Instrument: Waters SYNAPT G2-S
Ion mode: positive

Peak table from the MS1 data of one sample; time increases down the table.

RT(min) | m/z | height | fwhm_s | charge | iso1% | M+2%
2.12 | 158.060 | 5.9e2 | 15 | - | - | -
2.12 | 455.166 | 5.8e2 | 11 | - | - | -
2.12 | 176.107 | 5.7e2 | 25 | - | - | -
2.12 | 147.117 | 5.2e2 | 17 | - | - | -
2.12 | 347.166 | 4.8e2 | 7 | - | - | -
2.12 | 228.122 | 4.8e2 | 31 | - | - | -
2.14 | 313.031 | 2.5e3 | 9 | - | - | -
2.14 | 149.060 | 2.0e3 | 8 | - | - | -
2.14 | 372.237 | 1.9e3 | 11 | 1 | 21 | -
2.14 | 374.252 | 1.4e3 | 17 | - | - | -
2.14 | 248.063 | 1.4e3 | 8 | - | - | -
2.14 | 167.056 | 1.4e3 | 11 | - | - | -
2.14 | 226.143 | 1.4e3 | 25 | - | - | -
2.14 | 123.092 | 1.2e3 | 7 | - | - | -
2.14 | 409.182 | 1.2e3 | 12 | - | - | -
2.14 | 182.081 | 1.1e3 | 16 | - | - | -
2.14 | 194.081 | 1.1e3 | 14 | - | - | -
2.14 | 216.123 | 1.1e3 | 26 | - | - | -
2.14 | 242.112 | 1.1e3 | 9 | - | - | -
2.14 | 252.121 | 1.0e3 | 15 | - | - | -
2.14 | 229.118 | 9.8e2 | 12 | - | - | -
2.14 | 165.066 | 9.1e2 | 11 | - | - | -
2.14 | 209.128 | 8.5e2 | 12 | - | - | -
2.14 | 202.047 | 8.3e2 | 10 | - | - | -
2.14 | 163.042 | 8.2e2 | 12 | - | - | -
2.14 | 106.065 | 7.5e2 | 8 | - | - | -
2.14 | 267.136 | 7.5e2 | 12 | - | - | -
2.14 | 226.180 | 7.4e2 | 12 | - | - | -
2.14 | 271.047 | 7.1e2 | 9 | - | - | -
2.14 | 165.056 | 7.0e2 | 32 | - | - | -
2.14 | 264.038 | 6.9e2 | 10 | - | - | -
2.14 | 260.077 | 6.8e2 | 8 | - | - | -
2.14 | 184.096 | 6.8e2 | 15 | - | - | -
2.14 | 173.042 | 6.5e2 | 15 | - | - | -
2.14 | 203.035 | 6.3e2 | 10 | - | - | -
2.14 | 242.102 | 6.3e2 | 15 | - | - | -
2.14 | 420.136 | 6.1e2 | 22 | - | - | -
2.14 | 551.630 | 5.8e2 | 14 | - | - | -
2.14 | 251.113 | 5.8e2 | 16 | - | - | -
2.14 | 135.030 | 5.7e2 | 37 | - | - | -
2.14 | 140.070 | 5.6e2 | 16 | - | - | -
2.14 | 302.196 | 5.6e2 | 13 | - | - | -
2.14 | 169.097 | 5.4e2 | 19 | - | - | -
2.14 | 439.100 | 5.4e2 | 11 | - | - | -
2.14 | 445.112 | 5.3e2 | 19 | - | - | -
2.14 | 443.151 | 5.1e2 | 8 | - | - | -
2.14 | 295.151 | 5.1e2 | 14 | - | - | -
2.14 | 300.143 | 5.0e2 | 29 | - | - | -
2.14 | 407.166 | 4.9e2 | 6 | - | - | -
2.14 | 152.035 | 4.9e2 | 11 | - | - | -
2.14 | 308.148 | 4.8e2 | 9 | - | - | -
2.14 | 292.152 | 4.8e2 | 17 | - | - | -
2.14 | 401.122 | 4.8e2 | 18 | - | - | -
2.16 | 301.213 | 2.6e3 | 12 | - | - | -
2.16 | 190.122 | 2.5e3 | 20 | - | - | -
2.16 | 190.061 | 2.0e3 | 17 | - | - | -
2.16 | 270.095 | 1.7e3 | 8 | - | - | -
2.16 | 255.074 | 1.5e3 | 14 | 1 | 27 | -
2.16 | 266.137 | 1.4e3 | 13 | - | - | -
2.16 | 291.083 | 1.3e3 | 15 | - | - | -
2.16 | 415.100 | 1.2e3 | 10 | - | - | -
2.16 | 319.126 | 1.1e3 | 15 | - | - | -
2.16 | 147.055 | 1.1e3 | 17 | - | - | -
2.16 | 464.097 | 1.0e3 | 10 | - | - | -
2.16 | 350.123 | 1.0e3 | 24 | - | - | -
2.16 | 248.090 | 1.0e3 | 9 | - | - | -
2.16 | 399.126 | 9.9e2 | 11 | - | - | -
2.16 | 425.155 | 9.7e2 | 12 | - | - | -
2.16 | 309.048 | 8.2e2 | 9 | - | - | -
2.16 | 211.108 | 8.1e2 | 11 | - | - | -
2.16 | 427.172 | 8.0e2 | 6 | - | - | -
2.16 | 330.227 | 7.8e2 | 9 | - | - | -
2.16 | 261.097 | 7.5e2 | 14 | - | - | -
2.16 | 283.111 | 6.9e2 | 9 | - | - | -
2.16 | 289.064 | 6.7e2 | 6 | - | - | -
2.16 | 326.195 | 6.5e2 | 16 | - | - | -
2.16 | 335.100 | 6.3e2 | 11 | - | - | -
2.16 | 254.080 | 6.1e2 | 8 | - | - | -
2.16 | 423.127 | 6.0e2 | 9 | - | - | -
2.16 | 310.162 | 5.7e2 | 10 | - | - | -
2.16 | 171.113 | 5.6e2 | 6 | - | - | -
2.16 | 439.168 | 5.5e2 | 7 | - | - | -
2.16 | 253.120 | 5.5e2 | 17 | - | - | -
2.16 | 214.107 | 5.5e2 | 21 | - | - | -
2.16 | 249.110 | 5.5e2 | 11 | - | - | -
2.16 | 835.248 | 5.3e2 | 10 | - | - | -
2.16 | 310.203 | 5.0e2 | 7 | - | - | -
2.16 | 150.030 | 4.8e2 | 6 | - | - | -
2.19 | 185.071 | 2.0e3 | 20 | - | - | -
2.19 | 152.057 | 2.0e3 | 26 | - | - | -
2.19 | 264.120 | 1.6e3 | 10 | - | - | -
2.19 | 378.148 | 1.5e3 | 22 | - | - | -
2.19 | 309.110 | 1.5e3 | 18 | - | - | -
2.19 | 270.076 | 1.2e3 | 12 | - | - | -
2.19 | 280.095 | 9.4e2 | 12 | - | - | -
2.19 | 138.091 | 8.9e2 | 34 | - | - | -
2.19 | 276.111 | 8.8e2 | 15 | - | - | -
2.19 | 226.068 | 8.1e2 | 11 | - | - | -
2.19 | 285.111 | 8.0e2 | 16 | - | - | -
2.19 | 248.128 | 7.8e2 | 9 | - | - | -
2.19 | 206.117 | 7.3e2 | 24 | - | - | -
2.19 | 140.053 | 6.7e2 | 25 | - | - | -
2.19 | 174.092 | 6.7e2 | 16 | - | - | -
2.19 | 138.052 | 6.6e2 | 14 | - | - | -
2.19 | 333.051 | 6.4e2 | 9 | - | - | -
2.19 | 256.118 | 6.3e2 | 17 | - | - | -
2.19 | 223.107 | 6.3e2 | 27 | - | - | -
2.19 | 328.211 | 6.3e2 | 12 | - | - | -
2.19 | 225.124 | 5.3e2 | 12 | - | - | -
2.19 | 195.113 | 5.2e2 | 29 | - | - | -
2.19 | 293.135 | 5.2e2 | 9 | - | - | -
2.20 | 202.107 | 1.2e3 | 12 | - | - | -
2.20 | 185.128 | 1.2e3 | 8 | - | - | -
2.20 | 200.091 | 9.4e2 | 29 | - | - | -
2.20 | 339.121 | 8.5e2 | 23 | - | - | -
2.20 | 128.070 | 8.1e2 | 30 | - | - | -
2.20 | 326.037 | 7.9e2 | 16 | - | - | -
2.20 | 269.111 | 7.3e2 | 12 | - | - | -
2.20 | 168.102 | 6.8e2 | 9 | - | - | -
2.20 | 236.090 | 6.1e2 | 16 | - | - | -
2.20 | 211.072 | 6.0e2 | 12 | - | - | -
2.20 | 108.044 | 5.8e2 | 12 | - | - | -
2.20 | 221.128 | 5.6e2 | 18 | - | - | -
2.20 | 222.112 | 5.6e2 | 7 | - | - | -
2.20 | 265.154 | 5.4e2 | 35 | - | - | -
2.20 | 181.051 | 5.4e2 | 13 | - | - | -
2.20 | 123.055 | 5.3e2 | 14 | - | - | -
2.22 | 419.132 | 2.2e3 | 19 | - | - | -
2.22 | 125.107 | 2.0e3 | 7 | - | - | -
2.22 | 298.201 | 1.2e3 | 13 | - | - | -
2.22 | 242.139 | 1.1e3 | 10 | - | - | -
2.22 | 191.081 | 1.0e3 | 19 | - | - | -
2.22 | 136.076 | 8.8e2 | 24 | - | - | -
2.22 | 255.101 | 6.4e2 | 21 | - | - | -
2.22 | 133.076 | 6.3e2 | 12 | - | - | -
2.22 | 250.144 | 5.9e2 | 29 | - | - | -
2.22 | 313.070 | 5.9e2 | 17 | - | - | -
2.22 | 312.129 | 5.7e2 | 19 | - | - | -
2.22 | 223.143 | 5.4e2 | 35 | - | - | -
2.22 | 537.165 | 5.2e2 | 41 | - | - | -
2.22 | 217.098 | 5.2e2 | 14 | - | - | -
2.22 | 128.028 | 4.7e2 | 17 | - | - | -
2.24 | 215.103 | 1.3e3 | 16 | - | - | -
2.24 | 272.094 | 1.2e3 | 16 | - | - | -
2.24 | 376.055 | 8.1e2 | 7 | - | - | -
2.24 | 197.092 | 7.4e2 | 13 | - | - | -
2.24 | 238.092 | 6.7e2 | 15 | - | - | -
2.24 | 134.026 | 6.7e2 | 9 | - | - | -
2.24 | 281.051 | 6.2e2 | 39 | - | - | -
2.24 | 230.079 | 6.1e2 | 13 | - | - | -
2.24 | 273.113 | 5.3e2 | 13 | - | - | -
2.25 | 187.180 | 1.5e3 | 9 | - | - | -
2.25 | 209.093 | 1.2e3 | 15 | - | - | -
2.25 | 224.128 | 1.1e3 | 17 | - | - | -
2.25 | 246.023 | 8.5e2 | 12 | - | - | -
2.25 | 228.105 | 7.0e2 | 12 | - | - | -
2.25 | 105.070 | 6.7e2 | 18 | - | - | -
2.25 | 181.096 | 5.9e2 | 20 | - | - | -
2.25 | 238.144 | 5.7e2 | 18 | - | - | -
2.25 | 230.102 | 5.4e2 | 20 | - | - | -
2.25 | 193.097 | 4.9e2 | 32 | - | - | -
2.27 | 308.104 | 2.3e3 | 24 | - | - | -
2.27 | 233.092 | 1.8e3 | 26 | 1 | 25 | -
2.27 | 110.035 | 1.2e3 | 27 | - | - | -
2.27 | 100.075 | 8.7e2 | 19 | - | - | -
2.27 | 181.086 | 8.7e2 | 27 | - | - | -
2.27 | 137.060 | 7.9e2 | 29 | - | - | -
2.27 | 116.107 | 7.7e2 | 5 | - | - | -
2.27 | 188.091 | 6.2e2 | 23 | - | - | -
2.27 | 274.079 | 5.3e2 | 31 | - | - | -
2.27 | 164.070 | 5.3e2 | 63 | - | - | -
2.29 | 133.064 | 1.5e3 | 23 | - | - | -
2.29 | 120.044 | 1.2e3 | 21 | - | - | -
2.29 | 151.086 | 1.0e3 | 25 | - | - | -
2.29 | 187.108 | 7.2e2 | 17 | - | - | -
2.29 | 205.097 | 6.7e2 | 29 | - | - | -
2.29 | 143.117 | 6.2e2 | 5 | - | - | -
2.29 | 119.085 | 6.1e2 | 28 | - | - | -
2.29 | 287.144 | 5.4e2 | 10 | - | - | -
2.29 | 196.063 | 4.8e2 | 16 | - | - | -
2.31 | 267.101 | 1.2e3 | 18 | - | - | -
2.31 | 186.058 | 8.8e2 | 30 | - | - | -
2.31 | 121.039 | 7.0e2 | 26 | - | - | -
2.31 | 487.061 | 6.6e2 | 12 | - | - | -
2.31 | 115.075 | 6.0e2 | 8 | - | - | -
2.31 | 191.066 | 5.7e2 | 8 | - | - | -
2.31 | 261.087 | 5.5e2 | 13 | - | - | -
2.32 | 257.095 | 1.6e3 | 7 | 1 | 30 | 33
2.32 | 384.115 | 1.5e3 | 22 | - | - | -
2.32 | 198.043 | 1.3e3 | 40 | - | - | -
2.32 | 298.114 | 1.3e3 | 37 | - | - | -
2.32 | 232.153 | 1.3e3 | 9 | - | - | -
2.32 | 515.538 | 1.1e3 | 17 | - | - | -
2.32 | 181.033 | 1.0e3 | 36 | - | - | -
2.32 | 174.055 | 7.7e2 | 7 | - | - | -
2.32 | 471.088 | 7.6e2 | 12 | - | - | -
2.32 | 145.048 | 6.6e2 | 15 | - | - | -
2.32 | 112.076 | 6.3e2 | 18 | - | - | -
2.32 | 281.149 | 5.9e2 | 14 | - | - | -
2.32 | 245.093 | 5.3e2 | 6 | - | - | -
